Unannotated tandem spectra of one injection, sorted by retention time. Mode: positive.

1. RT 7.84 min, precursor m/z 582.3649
```
81.0292 -- 4
87.0433 -- 18
200.1221 -- 14
216.1337 -- 4
255.0997 -- 5
258.1674 -- 6
261.1683 -- 5
264.1815 -- 9
272.1461 -- 5
283.2409 -- 5
284.1509 -- 5
287.1929 -- 6
299.1416 -- 6
311.3031 -- 7
324.1862 -- 5
337.1020 -- 6
383.2556 -- 5
405.3592 -- 5
464.9052 -- 6
475.2388 -- 5
515.3365 -- 5
539.8660 -- 4
541.6958 -- 5
543.1791 -- 5
559.3888 -- 8
559.8708 -- 7
579.8880 -- 21
582.3654 -- 100
```

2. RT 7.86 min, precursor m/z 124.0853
```
83.0613 -- 6
115.9623 -- 3
124.0857 -- 100
```

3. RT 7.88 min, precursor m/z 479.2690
```
151.1115 -- 8
163.0760 -- 6
164.9110 -- 9
164.9279 -- 8
185.0218 -- 6
282.8344 -- 5
294.2110 -- 11
337.1029 -- 30
337.1962 -- 6
338.1118 -- 18
353.0569 -- 8
356.7474 -- 6
388.7588 -- 5
399.1743 -- 14
402.7374 -- 5
417.0143 -- 6
425.2193 -- 8
471.8176 -- 8
479.2680 -- 100
```

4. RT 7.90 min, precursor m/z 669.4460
```
99.0812 -- 9
117.0915 -- 20
119.0837 -- 7
129.0663 -- 10
133.0847 -- 8
149.0571 -- 10
157.0979 -- 8
157.1198 -- 7
203.1218 -- 8
215.1423 -- 7
217.1059 -- 9
243.1615 -- 12
244.9121 -- 12
248.1591 -- 11
291.2128 -- 9
309.2787 -- 8
310.7070 -- 10
311.3015 -- 9
316.2052 -- 8
337.1054 -- 21
498.4186 -- 7
563.3618 -- 11
659.4282 -- 8
666.9648 -- 13
667.3757 -- 9
667.4214 -- 18
667.7981 -- 8
669.4503 -- 100
```

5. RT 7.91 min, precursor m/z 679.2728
```
199.0192 -- 2
204.1486 -- 2
325.2209 -- 2
337.1045 -- 45
338.1069 -- 19
339.1053 -- 3
365.1361 -- 100
366.1391 -- 18
367.1494 -- 3
677.4125 -- 5
```

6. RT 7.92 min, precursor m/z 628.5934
```
138.0536 -- 3
184.8871 -- 3
186.1223 -- 4
217.1181 -- 3
254.9659 -- 5
264.1823 -- 6
307.8019 -- 4
308.0248 -- 4
308.2953 -- 45
309.2939 -- 8
310.2934 -- 5
319.2969 -- 4
321.3267 -- 100
322.3271 -- 30
323.3374 -- 6
338.1073 -- 4
364.3658 -- 3
366.1346 -- 4
516.6183 -- 3
532.8848 -- 5
555.3101 -- 4
588.9496 -- 3
592.8511 -- 4
625.3955 -- 13
625.8958 -- 7
626.3362 -- 4
626.4143 -- 5
626.6622 -- 4
```

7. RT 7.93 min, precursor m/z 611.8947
```
87.0447 -- 66
139.0287 -- 15
140.9026 -- 11
142.9309 -- 9
175.1346 -- 36
203.1241 -- 19
233.0788 -- 18
266.1824 -- 15
273.1943 -- 13
307.3171 -- 21
308.3004 -- 20
312.3013 -- 10
325.8177 -- 16
337.1048 -- 21
345.2342 -- 10
351.7232 -- 10
354.1937 -- 15
366.8322 -- 12
453.0698 -- 13
524.1038 -- 10
531.3176 -- 15
532.3281 -- 10
546.3747 -- 12
588.3856 -- 10
588.8960 -- 15
608.9100 -- 75
609.4011 -- 37
611.8953 -- 100
```

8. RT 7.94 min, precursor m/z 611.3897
```
81.0269 -- 3
87.0434 -- 15
117.0921 -- 3
140.0817 -- 2
146.0976 -- 3
164.9319 -- 5
167.1106 -- 3
175.1263 -- 4
200.1193 -- 4
203.1283 -- 7
229.1418 -- 4
233.0769 -- 3
273.1927 -- 3
308.2888 -- 8
337.1087 -- 4
343.3168 -- 3
380.2567 -- 3
475.2960 -- 3
503.3141 -- 5
513.0237 -- 3
526.7342 -- 3
545.3948 -- 3
548.2823 -- 3
554.3668 -- 3
588.3897 -- 5
608.9075 -- 14
609.4047 -- 12
611.3903 -- 100
```

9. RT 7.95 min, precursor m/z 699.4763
```
77.0244 -- 3
117.0925 -- 15
118.0878 -- 3
131.0311 -- 3
137.1082 -- 3
153.0947 -- 3
157.1179 -- 3
175.1375 -- 4
186.0852 -- 3
186.1207 -- 4
204.0246 -- 4
215.1385 -- 4
244.1658 -- 9
266.8823 -- 4
304.2632 -- 3
322.0839 -- 3
331.2110 -- 4
331.7325 -- 4
337.1046 -- 6
338.1054 -- 3
415.2799 -- 3
617.3163 -- 4
682.6163 -- 3
689.0179 -- 3
695.6650 -- 3
696.9970 -- 18
697.5099 -- 5
699.4769 -- 100
```

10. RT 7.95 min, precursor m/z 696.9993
```
115.0738 -- 19
117.0935 -- 77
118.0951 -- 21
133.0912 -- 16
175.1308 -- 53
186.1269 -- 16
190.9945 -- 17
207.1501 -- 16
215.1436 -- 20
232.9121 -- 23
234.0849 -- 21
255.1646 -- 20
331.2097 -- 16
331.2364 -- 18
337.1014 -- 72
403.7565 -- 17
475.1719 -- 17
595.5903 -- 21
611.3839 -- 16
632.6749 -- 26
678.6027 -- 25
679.5098 -- 23
688.4805 -- 51
688.9769 -- 26
689.4846 -- 31
694.4839 -- 23
695.3696 -- 20
696.9984 -- 100
```

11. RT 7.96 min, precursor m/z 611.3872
```
87.0431 -- 27
88.0477 -- 2
101.0744 -- 3
112.1215 -- 2
199.0696 -- 2
200.1162 -- 4
203.1250 -- 8
220.9346 -- 2
229.1394 -- 8
233.1711 -- 2
258.2612 -- 3
287.1899 -- 6
287.6926 -- 2
305.0813 -- 2
308.3185 -- 3
313.2014 -- 3
326.8289 -- 2
337.1043 -- 5
357.1842 -- 3
588.8895 -- 3
606.4897 -- 2
608.9049 -- 16
609.4108 -- 18
611.3901 -- 100
```

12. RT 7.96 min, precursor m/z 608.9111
```
87.0421 -- 100
88.0457 -- 22
115.0816 -- 15
143.0814 -- 14
145.0823 -- 22
158.9808 -- 16
164.9326 -- 12
184.0692 -- 22
200.1192 -- 49
203.1228 -- 49
204.1273 -- 13
229.1441 -- 12
247.7756 -- 14
248.0134 -- 15
256.1878 -- 16
261.1668 -- 13
283.1489 -- 14
287.1973 -- 15
337.0977 -- 13
345.2180 -- 26
399.2374 -- 28
417.2416 -- 21
588.8689 -- 18
589.3956 -- 14
597.1133 -- 23
606.4437 -- 17
607.3665 -- 19
608.9185 -- 61
```

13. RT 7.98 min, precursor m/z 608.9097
```
79.0541 -- 15
81.0267 -- 22
87.0456 -- 98
99.0796 -- 15
101.0833 -- 15
145.0577 -- 21
145.0834 -- 15
147.0666 -- 15
169.0766 -- 13
191.9094 -- 17
200.1221 -- 40
203.0778 -- 14
203.1296 -- 22
229.1425 -- 32
255.1537 -- 14
287.1847 -- 19
307.3126 -- 16
403.2894 -- 22
504.3027 -- 14
588.3931 -- 19
589.8882 -- 18
606.3705 -- 19
606.4484 -- 39
606.6127 -- 17
606.6874 -- 21
606.9213 -- 21
608.9012 -- 100
```

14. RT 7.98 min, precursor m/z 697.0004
```
101.0950 -- 19
117.0890 -- 65
157.1214 -- 35
175.1325 -- 89
186.1143 -- 62
215.1404 -- 29
244.1688 -- 47
262.9102 -- 18
291.2161 -- 29
306.8638 -- 18
308.2965 -- 17
331.2321 -- 42
337.0967 -- 25
348.8083 -- 20
349.2054 -- 21
379.2457 -- 26
389.2661 -- 27
421.2977 -- 20
587.1451 -- 17
603.4247 -- 18
622.4249 -- 24
640.5886 -- 16
648.5856 -- 18
688.4860 -- 24
695.0190 -- 25
697.0004 -- 100
```

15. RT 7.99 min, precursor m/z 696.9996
```
108.0868 -- 17
116.9700 -- 17
117.0898 -- 54
159.1373 -- 15
175.1293 -- 27
186.1271 -- 24
215.1439 -- 30
233.1787 -- 17
244.1629 -- 34
300.9586 -- 16
302.2083 -- 18
313.2631 -- 16
337.1014 -- 60
371.2421 -- 19
429.3180 -- 18
481.8456 -- 15
553.5787 -- 18
612.9373 -- 15
655.3361 -- 15
686.3218 -- 18
688.9734 -- 18
689.9929 -- 16
690.3151 -- 17
694.5286 -- 28
695.0024 -- 20
696.9960 -- 100
```

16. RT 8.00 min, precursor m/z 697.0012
```
117.0903 -- 53
175.1337 -- 33
176.1413 -- 8
186.1234 -- 18
208.9952 -- 7
215.1415 -- 10
233.1705 -- 13
244.1646 -- 20
255.1502 -- 8
270.7122 -- 7
273.1900 -- 31
273.6939 -- 8
291.2133 -- 11
310.2777 -- 8
337.1031 -- 17
371.2433 -- 7
418.2964 -- 11
420.2701 -- 7
448.2948 -- 11
523.5272 -- 7
612.8806 -- 8
621.4171 -- 9
628.1082 -- 7
630.9684 -- 8
679.4536 -- 8
688.4910 -- 12
694.7575 -- 10
697.0001 -- 100
```

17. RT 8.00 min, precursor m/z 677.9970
```
87.0455 -- 5
101.0946 -- 4
115.0740 -- 3
117.0904 -- 18
146.1101 -- 2
175.1348 -- 19
199.1713 -- 3
204.1557 -- 3
233.1784 -- 8
291.2142 -- 5
291.7275 -- 3
308.2946 -- 2
309.2231 -- 2
337.0317 -- 3
337.1054 -- 65
338.1091 -- 9
339.1077 -- 4
339.1812 -- 3
349.2523 -- 2
365.0446 -- 2
365.1378 -- 100
366.1358 -- 22
396.9864 -- 2
476.2432 -- 2
603.3618 -- 2
675.4940 -- 2
```

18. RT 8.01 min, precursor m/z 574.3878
```
81.0294 -- 14
99.0794 -- 10
104.1044 -- 6
115.9693 -- 7
117.0904 -- 7
164.9245 -- 13
180.1342 -- 8
206.1414 -- 11
215.1647 -- 8
273.1881 -- 5
287.1554 -- 6
322.8136 -- 6
326.0890 -- 6
337.1046 -- 37
338.1180 -- 8
364.7698 -- 5
486.7916 -- 6
504.7727 -- 5
516.3269 -- 7
536.1312 -- 9
540.8422 -- 7
571.7202 -- 7
574.3880 -- 100
```

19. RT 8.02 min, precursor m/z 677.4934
```
108.0862 -- 2
115.0755 -- 2
117.0905 -- 13
137.1072 -- 2
170.0395 -- 2
175.1324 -- 12
204.1494 -- 5
211.0884 -- 2
233.1729 -- 6
262.1898 -- 3
275.7836 -- 3
291.2201 -- 3
292.2149 -- 2
337.1031 -- 68
338.1062 -- 11
341.2002 -- 2
365.0584 -- 3
365.1352 -- 100
365.7716 -- 2
366.1415 -- 22
367.1388 -- 5
461.2363 -- 3
527.3638 -- 2
562.6000 -- 2
675.4028 -- 2
```

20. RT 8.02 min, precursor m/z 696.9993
```
81.0692 -- 60
117.0892 -- 68
118.0963 -- 61
157.1263 -- 44
175.1279 -- 81
204.1402 -- 66
215.1427 -- 66
233.1706 -- 66
261.1107 -- 44
273.1861 -- 52
282.2272 -- 45
293.2088 -- 47
302.2119 -- 92
302.7193 -- 63
331.2166 -- 84
365.1401 -- 61
390.2614 -- 60
418.2800 -- 58
562.9061 -- 48
616.4847 -- 47
621.4089 -- 58
652.9637 -- 45
688.4736 -- 74
688.9911 -- 44
689.9900 -- 45
695.4686 -- 56
696.9936 -- 100
```

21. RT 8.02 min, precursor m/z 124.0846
```
107.0610 -- 3
116.9696 -- 4
124.0861 -- 100
```

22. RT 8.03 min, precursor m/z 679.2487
```
87.0431 -- 3
101.0937 -- 4
117.0902 -- 9
137.0988 -- 2
175.1318 -- 7
193.8356 -- 3
233.1758 -- 6
234.1772 -- 3
262.1976 -- 7
291.2229 -- 2
337.1018 -- 36
338.1094 -- 18
339.1025 -- 3
345.2420 -- 3
365.1376 -- 100
366.1379 -- 34
482.0043 -- 3
677.3958 -- 6
677.4274 -- 5
```

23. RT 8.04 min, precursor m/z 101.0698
```
98.0034 -- 7
101.0695 -- 100
```

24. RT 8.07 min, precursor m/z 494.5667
```
83.0848 -- 5
87.0452 -- 3
111.1148 -- 4
115.0750 -- 5
125.1311 -- 3
145.1004 -- 5
164.9288 -- 2
165.0926 -- 6
179.0307 -- 4
184.8813 -- 3
237.1105 -- 3
241.9462 -- 3
265.2505 -- 4
268.9854 -- 3
285.2765 -- 3
292.9579 -- 3
304.0164 -- 3
370.8134 -- 3
422.7650 -- 4
451.3613 -- 3
454.7372 -- 2
470.6625 -- 2
473.9314 -- 3
476.7340 -- 4
492.2290 -- 4
492.5416 -- 4
494.5677 -- 100
```

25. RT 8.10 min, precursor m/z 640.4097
```
87.0256 -- 7
87.0449 -- 23
97.1010 -- 4
136.9154 -- 6
221.1439 -- 4
229.1426 -- 11
229.9206 -- 4
242.2684 -- 4
258.1234 -- 3
258.1608 -- 6
261.1721 -- 6
287.1824 -- 7
293.2093 -- 3
302.7100 -- 4
308.2910 -- 10
310.1331 -- 4
311.3004 -- 5
317.2083 -- 5
335.3407 -- 27
337.1111 -- 8
370.0442 -- 3
453.7776 -- 4
516.3215 -- 3
597.4136 -- 4
637.9398 -- 17
638.4363 -- 19
638.5334 -- 4
640.4080 -- 100
```

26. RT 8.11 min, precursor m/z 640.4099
```
81.0290 -- 6
87.0443 -- 29
117.0837 -- 3
137.0104 -- 3
145.0875 -- 12
200.1314 -- 5
229.0463 -- 3
229.1528 -- 4
256.1209 -- 4
259.1629 -- 4
308.2940 -- 12
311.1548 -- 4
333.3289 -- 6
334.3266 -- 5
335.3456 -- 20
336.3504 -- 3
337.1027 -- 8
533.3326 -- 5
565.1144 -- 4
589.3456 -- 3
601.3428 -- 4
617.4022 -- 9
631.2673 -- 4
637.1492 -- 4
637.9290 -- 26
638.4310 -- 11
640.4095 -- 100
```

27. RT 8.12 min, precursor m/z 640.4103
```
87.0435 -- 29
101.0956 -- 3
200.1243 -- 4
203.1268 -- 4
229.1436 -- 4
258.1639 -- 5
261.1740 -- 2
283.2662 -- 2
287.1813 -- 2
307.3115 -- 3
308.2931 -- 8
313.2012 -- 2
333.3281 -- 2
335.3390 -- 9
336.3496 -- 3
337.1029 -- 3
399.2352 -- 2
467.4419 -- 2
617.9103 -- 2
623.1747 -- 2
637.5298 -- 3
637.9313 -- 26
638.4339 -- 13
640.4097 -- 100
```

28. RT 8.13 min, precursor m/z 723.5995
```
87.0485 -- 10
108.0870 -- 10
117.0901 -- 12
149.1320 -- 5
175.1330 -- 17
186.1200 -- 4
195.1505 -- 6
204.1532 -- 6
231.1585 -- 10
233.1762 -- 19
244.1660 -- 5
273.1865 -- 4
302.2091 -- 4
302.7374 -- 4
329.1710 -- 5
337.1027 -- 10
365.1510 -- 5
397.3434 -- 5
464.3711 -- 5
514.3599 -- 7
563.3782 -- 4
642.4290 -- 5
649.9062 -- 5
687.8846 -- 6
699.7786 -- 5
706.5247 -- 6
720.6480 -- 5
723.6052 -- 100
```

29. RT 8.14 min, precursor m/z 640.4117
```
87.0437 -- 13
88.0489 -- 2
145.0845 -- 2
200.1239 -- 2
201.1238 -- 3
203.1261 -- 5
215.1733 -- 2
229.1388 -- 3
261.1753 -- 2
287.1874 -- 3
287.6872 -- 2
308.2998 -- 5
316.2076 -- 2
335.3448 -- 10
336.3406 -- 2
337.1008 -- 3
337.2158 -- 2
457.2832 -- 2
475.2934 -- 3
572.7026 -- 2
617.9072 -- 3
637.9372 -- 14
638.4318 -- 20
638.5171 -- 2
638.6063 -- 2
638.8533 -- 2
640.4102 -- 100
```

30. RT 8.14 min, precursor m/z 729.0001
```
81.0189 -- 4
99.0796 -- 10
108.0844 -- 7
115.9524 -- 4
117.0894 -- 12
166.1271 -- 6
175.1322 -- 7
213.0619 -- 4
224.1593 -- 3
291.1671 -- 6
291.2103 -- 5
300.9425 -- 3
302.7092 -- 4
337.1022 -- 6
338.1120 -- 5
415.3010 -- 5
534.3694 -- 5
680.4686 -- 4
725.4637 -- 6
725.5892 -- 4
726.0232 -- 23
726.1865 -- 4
726.5245 -- 28
726.5942 -- 5
726.9572 -- 4
727.0343 -- 4
727.4517 -- 4
729.0003 -- 100
```

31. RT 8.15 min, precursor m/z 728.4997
```
99.0801 -- 5
101.0949 -- 2
117.0888 -- 12
173.1142 -- 3
175.1345 -- 12
176.1338 -- 2
186.1156 -- 4
215.1498 -- 4
233.1768 -- 6
244.1645 -- 6
293.2075 -- 2
302.2112 -- 4
374.2828 -- 3
389.2532 -- 3
487.3128 -- 3
505.3283 -- 4
538.3145 -- 2
563.3863 -- 4
621.4337 -- 2
717.8942 -- 2
724.6072 -- 2
725.2479 -- 3
725.6009 -- 2
725.8286 -- 5
726.0244 -- 16
726.4630 -- 3
726.5274 -- 12
728.5009 -- 100
```

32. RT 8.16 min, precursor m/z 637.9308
```
87.0434 -- 85
100.8706 -- 12
101.0529 -- 11
145.0851 -- 16
200.1234 -- 13
203.1269 -- 43
229.1433 -- 12
233.0742 -- 10
258.1572 -- 16
259.8366 -- 18
283.2556 -- 15
309.2529 -- 10
319.2124 -- 9
329.2022 -- 17
335.3391 -- 46
336.3129 -- 10
337.0875 -- 12
585.3987 -- 11
591.3644 -- 10
591.8052 -- 13
617.4219 -- 10
617.8994 -- 14
618.1878 -- 12
635.1443 -- 10
635.4512 -- 26
635.9513 -- 18
636.4239 -- 10
637.9322 -- 100
```

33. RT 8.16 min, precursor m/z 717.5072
```
81.0314 -- 40
82.0320 -- 12
99.0794 -- 12
101.0946 -- 8
117.0896 -- 100
137.1089 -- 7
175.1327 -- 54
186.1244 -- 41
215.1479 -- 31
228.8086 -- 8
233.1730 -- 41
234.1839 -- 7
242.1906 -- 9
247.8362 -- 12
248.1623 -- 8
255.1532 -- 17
273.1876 -- 23
291.2183 -- 19
313.2000 -- 8
320.7396 -- 8
337.1030 -- 15
349.1829 -- 9
349.2617 -- 11
355.2276 -- 8
430.2853 -- 9
430.3216 -- 10
487.3346 -- 8
641.4301 -- 8
```

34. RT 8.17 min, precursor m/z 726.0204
```
81.0327 -- 38
87.0434 -- 21
108.0850 -- 40
117.0925 -- 93
137.1047 -- 21
153.8699 -- 15
157.1182 -- 14
175.1336 -- 87
195.1515 -- 24
215.1441 -- 30
233.1813 -- 28
235.1615 -- 21
273.1870 -- 33
331.7353 -- 15
337.1013 -- 33
349.2530 -- 28
505.3277 -- 15
622.3974 -- 17
660.2281 -- 17
703.4730 -- 14
719.4901 -- 22
723.5444 -- 19
723.6007 -- 20
726.0229 -- 100
```

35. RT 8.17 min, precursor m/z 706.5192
```
87.0454 -- 5
97.0627 -- 7
115.0770 -- 13
117.0697 -- 4
117.0909 -- 44
118.0952 -- 6
135.1039 -- 6
146.1154 -- 17
157.1237 -- 10
175.1342 -- 34
176.1423 -- 5
221.1446 -- 5
231.1539 -- 6
233.1751 -- 22
234.1718 -- 6
253.1530 -- 5
262.7186 -- 8
266.8823 -- 4
300.2276 -- 5
337.1067 -- 5
346.1861 -- 4
349.2575 -- 10
365.1372 -- 100
366.1378 -- 9
395.2861 -- 4
477.1948 -- 5
703.6303 -- 11
704.6261 -- 6
```

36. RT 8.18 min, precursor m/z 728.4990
```
81.0303 -- 2
87.0457 -- 5
99.0777 -- 2
117.0893 -- 8
157.1244 -- 2
166.1254 -- 2
175.1355 -- 7
186.1283 -- 3
195.8017 -- 2
215.1461 -- 5
233.1752 -- 3
244.1581 -- 2
293.6778 -- 2
337.1070 -- 5
360.2484 -- 2
429.2933 -- 3
485.2906 -- 2
505.3344 -- 5
717.5054 -- 4
719.5009 -- 2
725.5461 -- 2
725.8408 -- 4
726.0191 -- 12
726.1728 -- 3
726.5240 -- 9
726.8425 -- 2
726.9921 -- 2
728.4971 -- 100
```

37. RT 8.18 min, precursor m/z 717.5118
```
81.0311 -- 32
87.0437 -- 15
115.0750 -- 28
117.0899 -- 100
118.0938 -- 9
175.1332 -- 64
176.1328 -- 13
177.1196 -- 9
186.1235 -- 29
206.1389 -- 8
215.1438 -- 29
225.1613 -- 9
233.1734 -- 30
244.1683 -- 15
273.1843 -- 11
291.2151 -- 17
292.2219 -- 11
302.2046 -- 9
302.7136 -- 12
313.2010 -- 18
338.1150 -- 7
389.2532 -- 8
409.2709 -- 10
447.3042 -- 13
455.7366 -- 11
496.8256 -- 8
505.3304 -- 9
652.2402 -- 8
```

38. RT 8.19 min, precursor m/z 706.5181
```
99.0810 -- 3
115.0742 -- 4
117.0897 -- 53
118.0906 -- 6
163.0764 -- 5
164.9083 -- 6
175.1305 -- 16
177.1467 -- 5
193.1474 -- 7
204.1562 -- 5
233.1733 -- 10
234.1804 -- 9
262.1931 -- 17
265.2491 -- 4
291.2127 -- 15
313.2806 -- 4
337.0970 -- 4
338.1104 -- 4
365.1348 -- 100
366.1383 -- 28
367.1447 -- 5
386.7654 -- 4
389.2464 -- 4
398.3813 -- 4
471.2879 -- 4
581.4530 -- 4
703.6263 -- 22
704.6394 -- 15
```

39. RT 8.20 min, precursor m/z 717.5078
```
81.0312 -- 15
101.0911 -- 10
115.0744 -- 19
117.0907 -- 100
157.1248 -- 15
175.1335 -- 47
176.1351 -- 15
186.1260 -- 14
197.0571 -- 12
204.1600 -- 12
215.1466 -- 26
233.1714 -- 47
244.1671 -- 19
247.1098 -- 10
264.1828 -- 10
273.1874 -- 11
291.2216 -- 12
302.1594 -- 12
302.2056 -- 39
302.6977 -- 11
313.2006 -- 22
337.0968 -- 15
371.2362 -- 14
389.2553 -- 20
506.3220 -- 12
620.4011 -- 10
661.4362 -- 12
679.4546 -- 17
```

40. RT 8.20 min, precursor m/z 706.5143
```
99.0776 -- 7
101.0967 -- 7
117.0918 -- 72
175.1310 -- 42
204.1561 -- 14
233.1725 -- 20
233.2247 -- 6
235.1615 -- 7
251.1389 -- 6
269.2626 -- 6
291.1940 -- 6
291.2254 -- 7
309.2173 -- 9
311.2323 -- 7
349.2522 -- 6
361.3185 -- 6
365.1349 -- 100
366.1378 -- 33
385.3346 -- 6
391.3371 -- 6
407.2997 -- 11
425.1424 -- 7
654.4362 -- 7
659.4794 -- 7
689.0124 -- 10
703.5479 -- 7
703.6560 -- 17
704.6699 -- 7
```

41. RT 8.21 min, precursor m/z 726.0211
```
87.0456 -- 34
99.0786 -- 25
115.0745 -- 31
117.0911 -- 100
119.0978 -- 10
138.1103 -- 11
148.0920 -- 11
157.1042 -- 13
157.1215 -- 19
166.1242 -- 14
175.1317 -- 42
186.1234 -- 14
233.1715 -- 26
244.1666 -- 15
291.2162 -- 17
331.2031 -- 10
337.0956 -- 12
360.2416 -- 12
376.2918 -- 16
389.2631 -- 12
395.3797 -- 11
447.2987 -- 24
483.3429 -- 11
487.3285 -- 10
722.5903 -- 41
723.4904 -- 16
723.5815 -- 24
726.0167 -- 52
```

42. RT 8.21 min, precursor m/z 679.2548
```
337.1059 -- 50
338.1055 -- 12
365.1356 -- 100
366.1377 -- 22
367.1398 -- 5
381.3878 -- 3
646.6335 -- 2
663.6371 -- 2
664.6323 -- 2
677.4016 -- 8
```

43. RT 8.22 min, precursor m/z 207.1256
```
83.0620 -- 7
121.9715 -- 5
124.0870 -- 24
125.0572 -- 8
148.0848 -- 40
149.0683 -- 11
165.1127 -- 79
166.0967 -- 45
166.1155 -- 25
197.0134 -- 3
207.1233 -- 100
```

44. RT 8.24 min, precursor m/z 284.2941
```
99.1202 -- 7
127.1119 -- 5
161.0115 -- 4
164.9203 -- 14
176.8802 -- 5
199.0290 -- 7
220.8707 -- 5
228.8936 -- 9
231.8982 -- 6
238.8790 -- 7
242.2878 -- 6
242.8777 -- 12
243.8840 -- 7
243.9094 -- 5
256.8881 -- 5
261.8873 -- 9
277.9021 -- 4
279.9095 -- 4
282.2763 -- 7
284.2965 -- 100
```

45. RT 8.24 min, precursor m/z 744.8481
```
87.0483 -- 8
99.0791 -- 10
117.0903 -- 10
133.0827 -- 8
175.1372 -- 13
251.1944 -- 8
258.1635 -- 8
299.7340 -- 16
325.2208 -- 14
338.1077 -- 8
344.8938 -- 11
351.2179 -- 8
386.7593 -- 8
389.9377 -- 8
399.2357 -- 9
430.3023 -- 9
448.2917 -- 9
467.8098 -- 10
505.3450 -- 13
563.3612 -- 9
583.4033 -- 8
603.9196 -- 9
621.4265 -- 11
621.9401 -- 9
737.5129 -- 21
742.8529 -- 8
743.1957 -- 27
744.8418 -- 100
```

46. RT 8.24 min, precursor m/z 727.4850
```
99.0798 -- 30
117.0902 -- 70
135.1040 -- 24
157.1180 -- 15
175.1350 -- 45
195.0101 -- 16
215.1426 -- 25
251.1873 -- 13
253.8434 -- 19
291.2183 -- 20
300.2263 -- 14
318.2304 -- 16
331.2170 -- 14
337.0992 -- 21
337.7757 -- 16
360.2407 -- 19
505.3504 -- 26
547.3724 -- 15
563.3811 -- 36
621.4323 -- 19
622.4244 -- 13
626.9228 -- 14
718.1827 -- 19
724.1755 -- 17
725.0238 -- 16
725.5033 -- 30
725.8157 -- 15
727.4816 -- 100
```

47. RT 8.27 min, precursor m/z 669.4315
```
81.0310 -- 3
87.0428 -- 20
88.0459 -- 3
99.0821 -- 2
200.1217 -- 5
203.1281 -- 5
229.1503 -- 3
258.1678 -- 3
261.1735 -- 2
287.1841 -- 4
287.6859 -- 2
311.3037 -- 2
355.2460 -- 2
357.2078 -- 2
565.2670 -- 2
576.8004 -- 2
591.3896 -- 2
599.4246 -- 2
621.4170 -- 4
646.4310 -- 3
646.9388 -- 3
652.9588 -- 2
666.4762 -- 2
666.6816 -- 2
666.9562 -- 27
667.3785 -- 3
667.4539 -- 34
669.4316 -- 100
```

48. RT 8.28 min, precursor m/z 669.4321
```
81.0299 -- 2
87.0429 -- 29
88.0462 -- 2
99.0844 -- 2
101.0920 -- 2
145.0850 -- 1
170.9613 -- 2
200.1186 -- 7
203.1318 -- 2
204.1306 -- 5
229.0120 -- 2
229.1403 -- 3
258.1624 -- 2
287.1884 -- 2
304.8668 -- 2
337.1026 -- 3
341.1968 -- 1
457.2673 -- 2
475.2874 -- 2
533.3312 -- 1
636.5801 -- 2
646.4316 -- 2
647.1795 -- 2
647.9587 -- 2
665.9750 -- 3
666.9528 -- 32
667.4582 -- 25
669.4297 -- 100
```

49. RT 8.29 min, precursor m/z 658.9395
```
81.0299 -- 7
87.0433 -- 100
99.0791 -- 6
124.9303 -- 5
139.0788 -- 7
162.9951 -- 5
163.0397 -- 7
200.1222 -- 25
203.1281 -- 10
229.1409 -- 6
233.1706 -- 10
261.1655 -- 7
306.2766 -- 6
308.2925 -- 6
319.2093 -- 6
337.0995 -- 9
349.9693 -- 6
365.1306 -- 6
388.7659 -- 6
415.2273 -- 6
457.2740 -- 5
570.3889 -- 8
598.1833 -- 6
602.3534 -- 7
654.3721 -- 6
655.4338 -- 11
655.9429 -- 7
656.2300 -- 6
```

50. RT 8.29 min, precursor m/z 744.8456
```
81.0281 -- 13
101.0935 -- 22
117.0924 -- 29
157.1040 -- 17
157.1248 -- 15
186.1282 -- 26
197.1160 -- 12
215.1475 -- 14
313.1962 -- 13
325.2123 -- 12
337.1010 -- 15
337.2593 -- 14
437.2750 -- 11
447.2890 -- 19
464.2884 -- 12
467.3096 -- 21
506.3361 -- 12
554.3782 -- 12
563.3769 -- 12
603.4217 -- 12
612.4162 -- 16
621.4335 -- 18
679.4695 -- 17
680.4683 -- 17
737.8234 -- 14
741.5453 -- 12
743.1862 -- 47
744.8468 -- 100
```

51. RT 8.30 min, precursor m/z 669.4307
```
81.0314 -- 5
87.0440 -- 21
172.1448 -- 2
198.1219 -- 2
200.1179 -- 3
203.1308 -- 4
229.1402 -- 6
243.2366 -- 2
258.1679 -- 2
273.1953 -- 2
316.6980 -- 2
337.1048 -- 2
365.1436 -- 2
366.1395 -- 2
390.3116 -- 2
417.2445 -- 2
461.3214 -- 2
591.3576 -- 2
617.9352 -- 2
633.7687 -- 2
647.4228 -- 2
649.4338 -- 2
650.6271 -- 2
666.9534 -- 23
667.2300 -- 2
667.2935 -- 2
667.4581 -- 28
669.4288 -- 100
```

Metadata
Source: Homo sapiens
Mass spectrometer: maXis
Material: feces
Data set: Danone fermentation study
Tags: fecal, fermentation, fermented foods
MassIVE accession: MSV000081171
